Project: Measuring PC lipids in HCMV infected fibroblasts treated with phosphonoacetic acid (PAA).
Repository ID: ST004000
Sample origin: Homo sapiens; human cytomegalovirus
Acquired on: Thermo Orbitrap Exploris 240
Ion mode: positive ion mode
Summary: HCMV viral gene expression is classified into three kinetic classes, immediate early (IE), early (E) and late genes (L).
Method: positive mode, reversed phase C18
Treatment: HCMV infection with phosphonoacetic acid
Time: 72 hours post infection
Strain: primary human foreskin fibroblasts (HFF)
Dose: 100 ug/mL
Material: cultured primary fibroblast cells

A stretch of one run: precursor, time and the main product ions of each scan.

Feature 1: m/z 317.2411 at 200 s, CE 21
m/z, intensità
52.0714, 399
75.9388, 418
102.1274, 999
299.1634, 508
309.0365, 423

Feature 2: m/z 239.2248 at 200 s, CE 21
m/z, intensità
74.9532, 84
89.0602, 110
102.1277, 999
133.0642, 97
203.0850, 574
225.0430, 102

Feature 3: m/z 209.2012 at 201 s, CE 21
m/z, intensità
61.9163, 21
149.0232, 63
180.8654, 21
191.1798, 25
203.0858, 158
209.2012, 999

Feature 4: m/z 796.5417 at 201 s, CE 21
m/z, intensità
89.0599, 172
126.0469, 146
206.8652, 146
247.8958, 147
463.4484, 146
637.7242, 148
693.4131, 138
779.5214, 169
796.5406, 999

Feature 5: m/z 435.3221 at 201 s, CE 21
m/z, intensità
61.0006, 883
77.9296, 901
100.8732, 865
142.9498, 765
222.0800, 863
352.8727, 999
375.3719, 952

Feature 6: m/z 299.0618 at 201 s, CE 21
m/z, intensità
50.9253, 151
52.0090, 163
107.0428, 170
172.1968, 179
203.0853, 999

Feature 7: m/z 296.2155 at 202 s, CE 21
m/z, intensità
125.1074, 166
203.0851, 278
207.1853, 443
294.0709, 58
296.2151, 999

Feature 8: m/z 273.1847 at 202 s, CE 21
m/z, intensità
107.0662, 163
189.9197, 135
217.8321, 150
230.0886, 140
273.1851, 999

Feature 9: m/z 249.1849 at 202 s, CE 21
m/z, intensità
59.9457, 89
60.9085, 95
72.8825, 95
80.9479, 261
85.0159, 86
91.9844, 111
105.0576, 93
161.0968, 105
164.9897, 89
180.7775, 101
234.1221, 95
243.7628, 94
249.1842, 999

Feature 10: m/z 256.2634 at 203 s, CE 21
m/z, intensità
194.0096, 13
256.2634, 999

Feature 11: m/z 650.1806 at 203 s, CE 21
m/z, intensità
149.8903, 241
168.8063, 245
203.0850, 999
297.2444, 256

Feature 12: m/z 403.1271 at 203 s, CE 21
m/z, intensità
137.0378, 145
140.0030, 138
141.1471, 151
155.0943, 158
203.0858, 803
262.9704, 246
276.9863, 999
403.1275, 483

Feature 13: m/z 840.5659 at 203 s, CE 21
m/z, intensità
89.0599, 338
149.0561, 292
198.1004, 289
706.7661, 368
794.8906, 302
840.5686, 999

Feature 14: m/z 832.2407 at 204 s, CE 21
m/z, intensità
149.0452, 73
198.8396, 49
221.0847, 85
239.0953, 136
274.3316, 42
281.0510, 99
299.0627, 128
355.0704, 635
359.0277, 102
383.8779, 64
415.0346, 47
429.0889, 61
435.4919, 42
475.4919, 46
832.2411, 999

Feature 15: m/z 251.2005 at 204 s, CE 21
m/z, intensità
53.9292, 204
80.9479, 526
98.9842, 426
131.0858, 213
191.1790, 228
251.1995, 999

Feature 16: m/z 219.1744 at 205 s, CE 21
m/z, intensità
69.0428, 41
70.9488, 46
91.8893, 46
93.0363, 50
104.9279, 44
115.0629, 55
129.0316, 42
178.1298, 43
219.1742, 999

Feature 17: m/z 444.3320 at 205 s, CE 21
m/z, intensità
80.9479, 341
152.8765, 258
166.9899, 239
243.8065, 280
254.3097, 338
315.1805, 999
326.7908, 286
344.6812, 259
427.3057, 571
429.0878, 360
444.3334, 591

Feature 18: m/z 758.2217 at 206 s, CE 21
m/z, intensità
118.1398, 21
149.0446, 69
167.0552, 73
172.2237, 27
215.1133, 23
221.0846, 49
225.0429, 38
239.0950, 54
281.0512, 131
299.0617, 279
344.9751, 28
355.0698, 131
359.0031, 33
359.0282, 189
415.0363, 126
429.0886, 113
503.1083, 121
758.2214, 999

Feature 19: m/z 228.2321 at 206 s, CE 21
m/z, intensità
66.0163, 44
228.2323, 999

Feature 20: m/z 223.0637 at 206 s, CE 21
m/z, intensità
105.1075, 78
111.8976, 67
125.9238, 68
144.9344, 68
149.0236, 193
154.0586, 77
209.1035, 91
223.0637, 999

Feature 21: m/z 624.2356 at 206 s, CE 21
m/z, intensità
142.1813, 320
221.0839, 313
239.0949, 431
250.8148, 332
295.1034, 488
308.3856, 292
369.1219, 366
520.2527, 288
624.2343, 999

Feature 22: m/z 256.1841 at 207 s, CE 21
m/z, intensità
194.0095, 147
203.0852, 131
256.1842, 999

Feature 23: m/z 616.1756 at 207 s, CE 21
m/z, intensità
143.8673, 76
251.1378, 73
381.9961, 80
616.1769, 999

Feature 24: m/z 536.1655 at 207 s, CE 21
m/z, intensità
107.9571, 257
109.0330, 252
209.8306, 295
281.0511, 358
299.0622, 539
328.8883, 324
359.1223, 293
415.0346, 258
530.0584, 291
536.1652, 999

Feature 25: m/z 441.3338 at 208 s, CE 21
m/z, intensità
60.0580, 66
60.9697, 80
438.3139, 71
441.3336, 999

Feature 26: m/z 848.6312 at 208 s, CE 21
m/z, intensità
247.7271, 300
275.8462, 277
522.4537, 307
754.0745, 379
831.6127, 313
848.6289, 999

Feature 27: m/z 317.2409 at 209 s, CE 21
m/z, intensità
55.9125, 503
80.9479, 480
102.1276, 999
177.8660, 473
299.1626, 500

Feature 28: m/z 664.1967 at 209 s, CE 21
m/z, intensità
89.0598, 999
133.0856, 798
173.8103, 472
206.0795, 511
277.2165, 558
417.0836, 513

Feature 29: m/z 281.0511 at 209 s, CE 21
m/z, intensità
99.0325, 531
105.0713, 506
123.8940, 528
172.9982, 609
220.8945, 502
255.7333, 552
260.7262, 536
267.0647, 515
281.0516, 999

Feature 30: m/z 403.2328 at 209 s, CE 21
m/z, intensità
50.9631, 182
138.0157, 193
182.8439, 168
202.0665, 385
202.0899, 320
222.0355, 177
253.7723, 195
262.9716, 218
276.9858, 999
